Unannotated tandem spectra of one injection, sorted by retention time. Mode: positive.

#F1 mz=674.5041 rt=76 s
89.0613 3, 104.1058 2, 133.0844 3, 177.1140 3, 221.1360 4, 243.2551 1,
265.1582 1, 405.1511 2, 502.2611 5, 503.3059 13, 509.2011 2, 511.1904 4,
542.3230 7, 543.3251 1, 558.2823 2, 614.1721 4, 614.2630 7, 615.3181 6,
616.1775 6, 657.4756 15, 674.5032 100

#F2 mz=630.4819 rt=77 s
89.0686 1, 104.1086 1, 133.0919 4, 177.1141 2, 184.0752 5, 199.1712 1,
279.2344 2, 287.2553 1, 297.2527 1, 317.2713 1, 415.2566 1, 459.2810 11,
467.1861 1, 518.7241 1, 548.2288 2, 559.2970 1, 570.2899 4, 572.3374 21,
572.3776 3, 597.2856 1, 613.4532 8, 630.4778 100

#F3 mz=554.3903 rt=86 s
184.0735 36, 478.3286 5, 496.3394 100, 554.3914 16

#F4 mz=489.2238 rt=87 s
59.0637 8, 105.0710 15, 119.0499 6, 209.1283 2, 249.1105 4, 250.1117 1,
265.1653 2, 268.1604 1, 293.0982 4, 321.2493 3, 369.1658 9, 370.1421 2,
383.1444 3, 418.3844 4, 429.2425 6, 436.3731 3, 471.3462 7, 472.2777 5,
472.3128 2, 472.3874 4, 472.4112 2, 489.2275 100

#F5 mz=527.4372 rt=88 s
59.0630 22, 104.1066 9, 184.0732 53, 219.1745 10, 239.0915 4, 312.1204 6,
410.2305 4, 455.1842 7, 466.2911 3, 467.1327 5, 468.2745 7, 478.3304 3,
492.3087 9, 494.3204 7, 495.3311 6, 502.3395 6, 509.3007 3, 510.3181 70,
510.3973 4, 518.3344 3, 519.3177 4, 527.4403 100

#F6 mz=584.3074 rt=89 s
104.1075 4, 184.0725 14, 185.0772 4, 421.2306 6, 479.3308 7, 496.3401 30,
497.3423 100, 525.2363 13, 584.3129 72

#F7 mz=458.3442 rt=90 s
89.0582 3, 121.0631 8, 133.0851 5, 133.0992 3, 165.0880 7, 209.1178 5,
247.2090 6, 263.2313 3, 291.2346 7, 315.1797 35, 335.2579 3, 400.3545 4,
405.3324 6, 423.3581 3, 441.3207 83, 458.3453 100

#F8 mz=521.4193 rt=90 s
86.0995 5, 104.1077 20, 105.1095 7, 125.0007 6, 184.0728 100, 185.0758 25,
263.2420 4, 314.2693 5, 338.2744 7, 391.3562 7, 461.2528 12, 462.2590 37,
467.3846 6, 485.3981 9, 503.3326 50, 503.4152 25, 521.4183 71

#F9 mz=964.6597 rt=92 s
459.2509 8, 496.3418 14, 518.3198 100, 964.6642 19

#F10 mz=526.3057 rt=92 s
88.1147 4, 104.1089 24, 177.1163 14, 184.0741 4, 203.0124 50, 315.2969 14,
327.2039 5, 445.4076 17, 459.2495 73, 468.3559 17, 475.2344 6, 509.3953 39,
518.3228 100

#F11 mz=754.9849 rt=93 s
184.0743 8, 459.2480 23, 478.3253 8, 496.3405 73, 518.3217 100, 754.9913 44

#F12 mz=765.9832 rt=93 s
459.2459 29, 518.3205 100, 765.9811 24

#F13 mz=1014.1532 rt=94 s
459.2471 30, 460.2511 4, 518.3202 100, 519.3216 19, 1014.1531 86

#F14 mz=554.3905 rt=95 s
184.0735 13, 478.3312 7, 496.3397 100, 554.3930 13

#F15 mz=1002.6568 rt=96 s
184.0749 1, 459.2511 1, 478.3264 1, 496.3404 7, 510.3549 1, 518.3202 4,
754.9896 1, 910.5373 1, 991.6693 21, 999.4382 1, 1002.6559 100

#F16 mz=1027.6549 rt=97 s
184.0731 1, 459.2481 3, 478.3225 1, 496.3382 6, 497.3407 1, 510.3613 1,
518.3174 15, 519.3209 7, 520.3273 1, 532.3299 2, 534.2957 2, 535.3077 1,
544.3290 2, 544.3436 1, 545.3424 1, 546.3666 1, 991.6667 6, 1013.6451 15,
1014.6556 12, 1015.6233 2, 1015.6776 3, 1027.6635 100

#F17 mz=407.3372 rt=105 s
88.1164 38, 100.1122 10, 149.0250 21, 155.0086 34, 155.0176 21, 167.0333 34,
239.1308 26, 239.1520 46, 286.9656 40, 325.2100 100, 347.1836 63, 347.2270 32,
389.3017 7, 407.3315 72

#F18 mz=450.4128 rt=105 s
59.0633 3, 88.1148 73, 131.0802 4, 239.1570 3, 281.0664 8, 349.1838 5,
367.1985 3, 377.0930 3, 390.2965 3, 397.3014 3, 415.3170 6, 432.3691 2,
433.1537 59, 433.2515 3, 450.4132 100

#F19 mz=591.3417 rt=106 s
59.0644 4, 100.1122 1, 104.1076 1, 165.0334 1, 183.0432 1, 184.0670 1,
228.9941 1, 229.0039 3, 279.2302 1, 379.1128 1, 435.1651 12, 436.1674 14,
492.2367 9, 494.4171 1, 531.1204 2, 533.3327 2, 555.4407 3, 573.4606 3,
591.3447 100

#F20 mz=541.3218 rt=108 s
104.1081 6, 162.9494 2, 184.0725 2, 219.1751 6, 240.0991 2, 281.2470 3,
321.2118 3, 339.2893 3, 445.1982 2, 445.2748 2, 457.2025 2, 481.1801 3,
483.3649 2, 496.3400 2, 504.2680 2, 504.3465 8, 505.4229 5, 506.4238 6,
511.7888 6, 523.4323 8, 524.4410 1, 541.3273 100

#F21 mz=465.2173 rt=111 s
119.0866 9, 131.0824 5, 149.0518 3, 165.0448 3, 167.0627 4, 195.0438 4,
197.0730 8, 213.0538 8, 220.1244 31, 222.1395 4, 223.1490 13, 225.0697 6,
235.1478 100, 237.1642 24, 259.0138 17, 281.1090 9, 299.1227 4, 313.1321 10,
331.1468 52, 409.1175 6, 429.3405 3, 448.3541 11

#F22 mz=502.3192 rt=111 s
104.1086 3, 339.2900 2, 441.2378 3, 443.2535 42, 459.2476 13, 502.3260 100

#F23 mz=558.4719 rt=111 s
179.1431 4, 189.1648 5, 207.1745 7, 225.1859 11, 243.1927 4, 245.2274 12,
253.2520 3, 261.2072 9, 263.2369 19, 281.2483 100, 299.2578 21, 317.2689 55,
417.2986 6, 469.4070 4, 487.4124 5, 505.4265 27, 523.4368 52, 541.4458 29,
558.4678 50

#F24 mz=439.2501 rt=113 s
319.1952 100, 379.2161 14, 439.2473 21

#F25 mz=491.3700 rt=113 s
117.0113 5, 147.0215 3, 165.0303 7, 183.0422 13, 229.0028 38, 379.1087 9,
435.1689 100, 491.3702 25

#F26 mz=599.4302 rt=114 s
319.1949 100, 510.3652 4, 512.3595 9, 526.2923 6, 599.4344 60

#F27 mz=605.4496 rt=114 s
59.0634 6, 88.1131 15, 325.2117 100, 504.3407 4, 509.2977 4, 518.2675 3,
520.3066 13, 545.2715 17, 545.3320 13

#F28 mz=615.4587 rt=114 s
89.0609 13, 133.0867 32, 134.0893 7, 177.1116 17, 178.1156 6, 221.1391 7,
371.2256 4, 372.2303 4, 415.2556 76, 416.2581 100, 598.4615 21, 613.5350 3

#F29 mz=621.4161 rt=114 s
88.1114 1, 104.1115 1, 184.0724 4, 185.0738 1, 213.0499 2, 214.0549 1,
259.0135 3, 260.0105 1, 341.1860 3, 465.1563 1, 465.1845 4, 466.1811 10,
504.3456 1, 505.2841 1, 522.2451 3, 522.3548 12, 522.4079 1, 543.3809 1,
561.3038 2, 561.3907 2, 621.4144 100

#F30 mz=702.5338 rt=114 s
89.0619 1, 133.0864 3, 177.1124 2, 184.0708 1, 221.1392 1, 353.2178 1,
397.2329 1, 503.3044 14, 532.3316 1, 642.2932 2, 642.3238 1, 643.3578 1,
643.3847 1, 685.4941 3, 702.5337 100

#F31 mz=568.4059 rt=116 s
184.0742 13, 492.3455 7, 510.3560 100, 568.4059 12

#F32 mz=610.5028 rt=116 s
184.0765 6, 261.2249 3, 277.2176 7, 279.2305 17, 293.2509 5, 389.3436 4,
435.3441 6, 461.3524 5, 510.3545 9, 511.3589 17, 522.3538 3, 523.3632 9,
539.4382 10, 548.2993 18, 550.2904 3, 557.4621 33, 575.4643 100, 593.4781 50,
610.5085 30

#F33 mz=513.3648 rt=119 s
104.1071 2, 105.1119 1, 184.0733 7, 185.0773 3, 186.0771 5, 187.0789 2,
327.2022 2, 328.2032 2, 457.1519 27, 460.3913 1, 478.4001 1, 495.3547 6,
496.3988 2, 513.3625 100

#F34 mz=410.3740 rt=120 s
59.0639 25, 71.0825 1, 88.1118 5, 149.0231 2, 150.0246 1, 180.1115 1,
187.1496 3, 239.1332 1, 309.2237 3, 352.3183 1, 375.2454 3, 375.2640 1,
393.2702 16, 393.3174 9, 410.3742 100

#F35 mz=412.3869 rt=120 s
59.0646 52, 83.0886 12, 88.1110 11, 89.0618 5, 100.1143 100, 111.1201 5,
133.0680 4, 134.0711 9, 149.0589 5, 322.1871 9, 352.3174 11, 395.2402 8,
395.3741 28, 412.3870 100

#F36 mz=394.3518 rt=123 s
89.0615 16, 133.0862 17, 151.0942 3, 177.1117 6, 195.1223 100, 377.3264 72,
394.3507 58

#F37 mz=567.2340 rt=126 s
59.0650 12, 466.1874 2, 485.1185 5, 507.0937 2, 509.3904 7, 532.4413 4,
549.4337 4, 549.4509 4, 550.4509 3, 567.2392 100

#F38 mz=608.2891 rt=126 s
83.0905 1, 100.1114 14, 104.1120 1, 161.0932 7, 184.0732 4, 203.1091 2,
223.0650 1, 277.2148 2, 279.2260 1, 279.2442 2, 355.0626 3, 465.1792 4,
537.4427 5, 545.4810 1, 546.3350 1, 548.1675 1, 548.3757 3, 573.4526 13,
591.4494 5, 608.2835 100

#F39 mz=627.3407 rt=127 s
59.0620 3, 97.0776 39, 139.0925 2, 139.1222 17, 231.1766 5, 349.2291 3,
531.2845 5, 542.3292 3, 564.4860 2, 567.1652 2, 567.2845 7, 567.3367 5,
609.4423 3, 610.2300 10, 610.4514 2, 610.4723 2, 627.3450 100

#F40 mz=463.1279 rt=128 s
149.0442 9, 167.0535 7, 207.0340 42, 223.0636 41, 248.9878 3, 265.0176 15,
266.9984 13, 281.0508 100, 297.0826 33, 341.0132 7, 355.0700 28, 371.1029 41,
371.1293 7, 429.0823 4, 445.1181 12

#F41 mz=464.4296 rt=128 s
88.1127 85, 149.0435 7, 207.0314 7, 208.0311 10, 223.0612 17, 224.0671 19,
268.0013 6, 281.0510 16, 282.0527 46, 292.3004 100, 298.0810 16, 310.3153 55,
356.0671 15, 372.1027 11, 383.3204 5, 390.2780 17, 401.3354 9, 429.3339 17,
430.0890 7, 446.3053 66, 447.3458 18, 464.4319 90

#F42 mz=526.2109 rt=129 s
184.0728 30, 185.0763 14, 186.0780 9, 223.0510 5, 335.1756 3, 397.0553 4,
453.1224 16, 508.3622 4, 509.1837 100, 526.2092 8

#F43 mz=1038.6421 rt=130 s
119.0857 4, 397.1983 6, 398.2025 6, 399.2132 5, 411.1783 8, 489.2049 5,
508.3726 50, 531.2732 51, 532.2747 91, 533.2789 100, 546.3538 8, 548.3055 22,
549.3009 40, 550.3051 31

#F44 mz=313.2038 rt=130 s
91.0555 32, 149.0226 49, 205.0852 13, 239.0704 4, 295.1932 100, 296.1814 4

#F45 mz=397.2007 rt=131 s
105.0747 3, 117.0700 2, 119.0848 60, 133.0691 5, 135.0803 9, 145.0972 2,
171.1199 3, 173.0964 5, 199.1113 4, 207.1067 7, 263.1278 20, 279.2083 3,
295.1890 5, 296.2016 12, 315.1677 5, 337.1937 5, 397.2010 100

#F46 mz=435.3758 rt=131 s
59.0631 34, 147.0179 5, 173.1404 3, 175.0063 3, 183.0398 3, 228.9985 17,
279.2270 11, 281.1164 5, 315.1602 6, 322.0352 6, 323.0352 18, 337.1724 4,
377.0974 3, 377.1989 22, 377.2578 5, 378.0999 9, 379.1047 26, 389.3426 12,
399.2795 10, 400.3333 8, 417.3367 40, 435.3808 100

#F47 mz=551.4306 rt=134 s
119.0862 14, 120.0876 7, 133.0654 5, 184.0731 5, 238.1777 3, 295.1945 100,
309.1328 4, 400.2111 4, 414.1988 3, 491.3479 4, 533.4515 4, 534.2871 63,
551.4330 66

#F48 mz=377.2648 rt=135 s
147.0191 1, 149.0268 1, 195.1258 1, 196.9110 1, 214.9546 1, 256.9652 29,
299.2025 2, 317.0226 1, 335.1845 1, 377.2668 100

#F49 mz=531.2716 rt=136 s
104.1056 1, 119.0868 36, 133.0654 8, 135.0813 1, 235.1465 2, 243.1049 2,
263.1279 5, 277.1151 1, 279.1245 1, 307.1180 3, 342.3240 1, 397.1996 7,
411.1762 3, 471.2991 3, 472.3078 13, 531.2712 100

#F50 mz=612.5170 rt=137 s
184.0721 4, 185.1138 3, 279.2327 15, 297.2438 4, 315.2513 3, 375.3613 6,
391.3544 15, 403.3532 3, 405.3735 11, 417.3396 3, 421.3677 4, 435.3468 19,
449.2576 4, 507.3614 4, 523.4492 3, 524.3696 11, 525.3724 50, 541.4570 5,
559.4727 57, 577.4811 100, 595.4912 74, 612.5180 28

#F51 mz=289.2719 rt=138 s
83.0874 6, 89.0576 18, 107.0688 32, 107.0748 19, 107.0897 26, 149.0983 34,
189.1232 9, 191.1834 17, 254.2115 84, 272.1485 41, 289.2723 100

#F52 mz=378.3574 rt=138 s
100.1107 11, 151.0936 5, 201.0447 18, 256.9679 52, 257.9677 32, 279.0917 100,
337.1818 8, 361.3075 8, 378.3549 67

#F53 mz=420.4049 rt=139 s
88.0733 5, 88.1128 100, 171.1377 61, 297.0126 16, 313.0097 29, 325.0315 18,
325.0457 20, 337.1883 7, 355.0610 24, 385.3023 22, 385.3256 7, 403.1408 11,
403.2767 4, 403.3139 34, 403.3490 15

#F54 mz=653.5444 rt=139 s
59.0630 9, 123.0931 2, 184.0770 2, 185.0787 1, 333.1985 1, 506.3529 1,
524.3754 4, 525.3778 4, 546.3641 2, 636.2974 3, 651.4517 1, 653.5414 100

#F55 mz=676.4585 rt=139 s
100.1101 1, 184.0737 18, 313.2396 1, 546.3355 2, 546.3719 1, 547.8480 1,
616.1753 22, 616.2828 1, 676.4484 100

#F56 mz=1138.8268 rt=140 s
487.2770 6, 546.3511 100, 1138.8151 89

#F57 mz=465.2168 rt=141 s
119.0880 4, 145.1034 6, 167.0633 6, 195.0394 3, 205.0933 5, 208.1239 4,
220.1256 39, 223.1470 19, 225.0633 4, 235.1462 79, 236.1181 8, 237.1615 13,
237.1764 6, 281.1047 11, 299.1223 5, 313.1402 3, 331.1475 100, 404.9868 5,
448.3556 4

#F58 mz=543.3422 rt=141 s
86.0992 1, 104.1070 5, 162.9454 2, 184.0722 1, 240.0995 1, 316.9529 1,
323.2308 1, 329.2056 1, 330.2031 1, 341.3040 2, 373.1924 1, 447.2195 1,
447.2945 1, 459.2216 2, 483.1940 1, 504.8018 1, 506.2937 3, 506.3564 10,
513.8062 5, 526.4308 1, 541.6156 1, 543.3433 100

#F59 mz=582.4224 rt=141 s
184.0728 11, 506.3597 7, 524.3701 100, 582.4233 13

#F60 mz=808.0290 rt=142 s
487.2780 25, 546.3522 100, 808.0302 31

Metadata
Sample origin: Rattus norvegicus
Material: plasma
Method: RP LC-QTOF
Study: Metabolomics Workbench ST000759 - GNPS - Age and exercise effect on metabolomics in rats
